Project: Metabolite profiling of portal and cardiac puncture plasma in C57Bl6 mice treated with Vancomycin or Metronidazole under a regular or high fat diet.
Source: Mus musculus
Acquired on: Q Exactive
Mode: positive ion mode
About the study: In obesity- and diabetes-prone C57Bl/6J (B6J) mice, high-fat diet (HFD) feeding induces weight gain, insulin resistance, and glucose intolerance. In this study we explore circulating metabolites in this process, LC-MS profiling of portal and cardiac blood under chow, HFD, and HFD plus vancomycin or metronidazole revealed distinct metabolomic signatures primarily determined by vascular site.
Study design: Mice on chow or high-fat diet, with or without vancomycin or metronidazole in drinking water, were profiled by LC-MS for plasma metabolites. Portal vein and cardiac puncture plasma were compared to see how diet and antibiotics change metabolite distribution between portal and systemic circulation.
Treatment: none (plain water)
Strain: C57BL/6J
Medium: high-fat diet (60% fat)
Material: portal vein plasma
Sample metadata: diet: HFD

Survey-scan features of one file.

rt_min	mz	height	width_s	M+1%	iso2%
1.33	74.096	1.0e6	5	-	-
1.33	239.147	8.9e5	74	-	-
1.33	79.021	6.9e5	11	-	-
1.33	217.103	2.9e5	7	9	-
1.36	74.096	1.0e6	9	-	-
1.36	79.021	6.9e5	5	-	-
1.36	283.173	1.9e5	75	-	-
1.36	114.091	2.4e5	20	-	-
1.38	114.986	6.8e5	4	-	-
1.39	140.106	2.5e5	51	-	-
1.39	163.132	8.2e5	4	-	-
1.40	116.984	7.9e5	7	-	-
1.40	114.986	7.5e5	3	-	-
1.40	506.790	4.4e5	6	-	-
1.40	314.883	2.7e5	6	-	-
1.40	100.075	2.0e5	3	-	-
1.40	310.887	8.8e5	6	-	-
1.40	312.885	8.3e5	6	-	-
1.40	508.788	4.2e5	7	-	-
1.40	131.533	2.9e5	2	-	-
1.40	308.890	2.8e5	7	-	-
1.40	409.838	2.3e5	6	-	-
1.40	510.786	2.3e5	7	-	-
1.40	504.792	2.2e5	7	-	-
1.41	171.148	5.4e5	2	-	-
1.46	86.096	5.3e5	4	5	-
1.50	269.225	8.8e5	3	23	-
1.50	367.333	6.1e5	6	32	-
1.50	243.209	3.3e5	7	-	-
1.50	161.132	4.6e5	6	-	-
1.50	76.733	4.0e5	2	-	-
1.50	175.147	3.4e5	6	15	-
1.50	76.732	2.9e5	5	-	-
1.51	693.623	3.1e5	7	-	-
1.52	666.614	8.6e5	7	-	-
1.52	688.597	3.2e5	6	-	-
1.52	147.116	3.1e5	7	-	-
1.52	219.209	1.9e5	6	-	-
1.52	776.224	1.2e6	3	71	51
1.52	610.179	6.0e5	3	57	38
1.52	76.733	4.5e5	2	-	-
1.52	684.197	2.8e5	4	-	-
1.52	76.845	2.1e5	6	-	-
1.52	774.244	1.8e5	5	-	-
1.53	515.410	5.0e5	5	28	-
1.53	121.101	2.2e5	7	-	-
1.53	708.506	3.4e5	4	49	15
1.53	673.585	2.1e5	6	43	-
1.54	532.437	1.4e6	4	33	5
1.54	135.116	3.5e5	6	-	-
1.54	638.567	3.1e5	4	46	21
1.54	662.567	2.7e5	4	-	-
1.54	700.228	2.5e5	4	61	-
1.54	682.535	2.0e5	4	51	-
1.54	666.363	1.9e5	3	-	-
1.54	702.207	1.9e6	3	64	49
1.54	680.474	1.7e6	5	46	12
1.54	536.163	1.4e6	3	44	35
1.54	658.536	7.7e5	4	44	-
1.54	621.305	7.5e5	5	43	9
1.54	219.173	7.2e5	4	17	-
1.54	636.551	6.2e5	4	48	-
1.54	660.551	4.6e5	4	48	-
1.54	667.617	4.3e5	7	-	-
1.54	626.210	3.2e5	3	56	-
1.54	339.287	3.0e5	5	25	-
1.54	337.271	2.6e5	4	-	-
1.54	149.132	2.5e5	7	-	-
1.54	305.245	2.3e5	6	-	-
1.54	313.271	2.2e5	8	-	-
1.54	83.060	2.1e5	33	-	-
1.54	612.552	2.1e5	4	48	-
1.55	638.332	1.1e6	4	34	11
1.55	634.536	6.5e5	4	43	-
1.55	610.536	3.0e5	3	-	-
1.55	628.190	2.5e6	3	53	37
1.55	516.424	2.0e5	4	-	-
1.55	76.732	1.9e5	2	-	-
1.56	281.155	2.8e5	3	21	-
1.56	552.194	2.3e5	3	49	24
1.56	355.067	1.8e5	5	32	-
1.56	419.313	4.8e5	6	30	-
1.57	554.172	2.0e6	3	49	31
1.57	576.462	3.2e5	3	34	-
1.58	391.282	1.7e6	4	27	-
1.58	537.146	2.2e5	3	42	43
1.58	224.061	1.8e5	4	-	-
1.58	637.300	1.5e6	5	40	9
1.58	223.062	1.4e6	4	-	-
1.58	445.365	1.0e6	9	-	-
1.58	371.313	9.6e5	5	22	-
1.58	531.271	8.9e5	4	39	-
1.58	548.298	6.6e5	4	48	-
1.58	682.357	3.9e5	4	40	-
1.58	393.203	2.8e5	4	-	-
1.58	388.339	2.2e5	4	25	-
1.58	409.181	1.9e5	3	-	-
1.58	463.128	8.3e5	3	39	23
1.58	297.080	8.0e5	4	-	-
1.58	445.117	6.1e5	5	33	21
1.58	363.250	3.8e5	4	27	-
1.58	758.498	3.2e5	5	-	-
1.58	488.392	2.4e5	6	33	-
1.59	475.376	3.3e5	4	29	-
1.59	447.345	3.1e5	7	28	-
1.59	745.512	2.8e5	4	-	-
1.59	167.055	2.3e5	4	-	-
1.59	502.407	2.0e5	5	48	-
1.59	480.154	4.0e5	3	48	28
1.59	190.070	3.8e5	3	-	-
1.59	202.016	3.3e5	3	-	-
1.59	377.226	3.2e5	4	26	-
1.59	149.044	2.5e5	3	-	-
1.59	660.463	2.1e5	4	46	-
1.60	172.115	1.0e6	5	-	-
1.60	474.376	5.2e5	4	-	-
1.60	171.148	4.9e5	23	-	-
1.60	446.368	3.0e5	9	-	-
1.60	546.399	2.7e5	5	47	-
1.60	473.316	2.3e5	3	28	-
1.60	248.021	2.3e5	2	-	-
1.60	461.396	2.3e5	4	-	-
1.60	427.354	2.2e5	5	34	-
1.60	583.382	1.9e5	5	41	-
1.60	420.329	6.1e5	4	24	-
1.60	730.468	3.1e5	5	50	-
1.60	353.118	2.9e5	4	-	-
1.60	107.341	2.5e5	5	-	-
1.60	403.230	2.2e5	3	25	-
1.61	431.350	3.4e5	4	34	-
1.61	744.483	2.7e5	4	-	-
1.61	586.428	1.8e5	4	-	-
1.61	558.396	2.0e6	3	34	8
1.61	544.382	1.4e6	4	31	-
1.61	460.361	8.9e5	3	31	-
1.61	446.345	8.1e5	4	-	-
1.61	279.230	6.8e5	11	21	-
1.61	281.246	5.0e5	5	26	-
1.61	746.498	5.0e5	3	45	-
1.61	518.402	4.5e5	4	-	-
1.61	501.376	3.7e5	4	39	-
1.61	443.334	3.6e5	3	-	-
1.61	572.412	3.5e5	4	31	-
1.61	632.432	2.5e5	5	41	-
1.61	516.385	2.3e5	4	-	-
1.62	397.292	8.8e5	4	27	-
1.62	732.483	4.4e5	4	52	-
1.62	300.199	3.8e5	76	-	-
1.62	535.322	3.5e5	4	-	-
1.62	205.085	2.8e5	3	-	-
1.62	668.250	2.7e5	3	-	-
1.62	217.103	2.2e5	4	-	-
1.62	504.386	2.1e5	3	-	-
1.62	430.314	2.0e6	3	26	-
1.62	413.287	1.1e6	3	27	-
1.62	437.285	3.3e5	4	-	-
1.62	395.277	2.5e5	4	-	-
1.62	251.045	2.4e5	4	-	-
1.63	512.283	5.7e5	2	28	-
1.63	458.344	3.4e5	3	29	-
1.63	723.423	2.2e5	4	-	-
1.63	533.385	2.1e5	5	-	-
1.63	516.350	1.7e6	4	32	-
1.63	227.199	1.3e6	4	14	-
1.63	506.236	1.2e6	3	26	-
1.63	704.452	1.1e6	4	45	-
1.63	418.314	7.7e5	4	-	-
1.63	299.256	7.5e5	5	21	-
1.63	716.452	7.2e5	4	36	-
1.63	401.287	6.9e5	4	-	-
1.63	556.271	6.6e5	3	33	-
1.63	204.086	5.2e5	6	-	-
1.63	576.372	4.9e5	5	-	-
1.63	150.054	4.6e5	4	-	-
1.63	337.141	3.6e5	3	-	-
1.63	444.329	3.0e5	3	-	-
1.63	277.214	2.3e5	10	-	-
1.63	313.141	2.1e5	3	-	-
1.63	480.231	2.0e5	3	-	-
1.63	519.404	2.0e5	5	-	-
1.63	404.298	2.4e6	3	22	5
1.63	518.367	9.4e5	5	34	-
1.63	387.271	8.5e5	3	-	-
1.63	149.023	8.3e5	6	-	-
1.63	279.157	7.9e5	3	21	-
1.63	182.080	7.7e5	3	10	-
1.63	360.178	5.3e5	3	21	-
1.63	297.240	4.3e5	5	24	-
1.63	399.272	4.0e5	3	-	-
1.63	618.416	3.9e5	5	-	-
1.63	702.437	3.5e5	3	40	-
1.63	116.052	3.5e5	4	-	-
1.63	387.308	3.3e5	3	-	-
1.63	781.464	3.1e5	3	-	-
1.63	385.329	3.1e5	3	39	-
1.63	695.392	2.8e5	3	43	-
1.63	473.344	2.7e5	3	-	-
1.63	488.355	2.3e5	3	38	-
1.63	414.225	2.2e5	3	-	-
1.64	343.152	1.2e6	3	21	-
